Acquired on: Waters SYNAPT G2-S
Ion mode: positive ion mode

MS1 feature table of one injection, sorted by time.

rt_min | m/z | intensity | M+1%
11.94 | 328.315 | 5.0e2 | -
11.94 | 163.072 | 4.9e2 | -
11.94 | 565.264 | 8.2e2 | -
11.94 | 576.262 | 6.5e2 | -
11.94 | 611.301 | 6.4e2 | -
11.94 | 876.381 | 5.6e2 | -
11.94 | 523.227 | 5.4e2 | -
11.94 | 982.259 | 5.3e2 | -
11.94 | 405.158 | 5.3e2 | -
11.94 | 981.261 | 5.3e2 | -
11.94 | 578.247 | 4.9e2 | -
11.97 | 382.145 | 5.8e2 | -
11.97 | 631.271 | 5.4e2 | -
11.97 | 329.110 | 7.0e2 | -
11.97 | 156.959 | 6.6e2 | -
11.97 | 675.303 | 6.3e2 | -
11.97 | 575.228 | 5.6e2 | -
11.97 | 309.003 | 5.5e2 | -
11.98 | 152.068 | 1.0e3 | -
11.98 | 670.254 | 6.2e2 | -
11.98 | 574.238 | 6.0e2 | -
11.98 | 597.302 | 5.5e2 | -
11.98 | 560.217 | 7.8e2 | -
11.98 | 503.208 | 7.8e2 | -
11.98 | 646.321 | 6.3e2 | -
11.98 | 719.311 | 6.2e2 | -
11.98 | 534.231 | 5.4e2 | -
11.98 | 578.239 | 5.1e2 | -
11.98 | 536.155 | 4.9e2 | -
11.99 | 548.908 | 9.7e2 | -
11.99 | 551.244 | 7.4e2 | -
11.99 | 860.409 | 6.3e2 | -
11.99 | 883.434 | 5.9e2 | -
11.99 | 566.911 | 5.4e2 | -
12.02 | 533.242 | 6.6e2 | -
12.06 | 682.340 | 5.7e2 | -
12.07 | 526.887 | 9.2e2 | -
12.07 | 439.214 | 5.6e2 | -
12.07 | 745.350 | 5.2e2 | -
12.08 | 673.330 | 6.0e2 | -
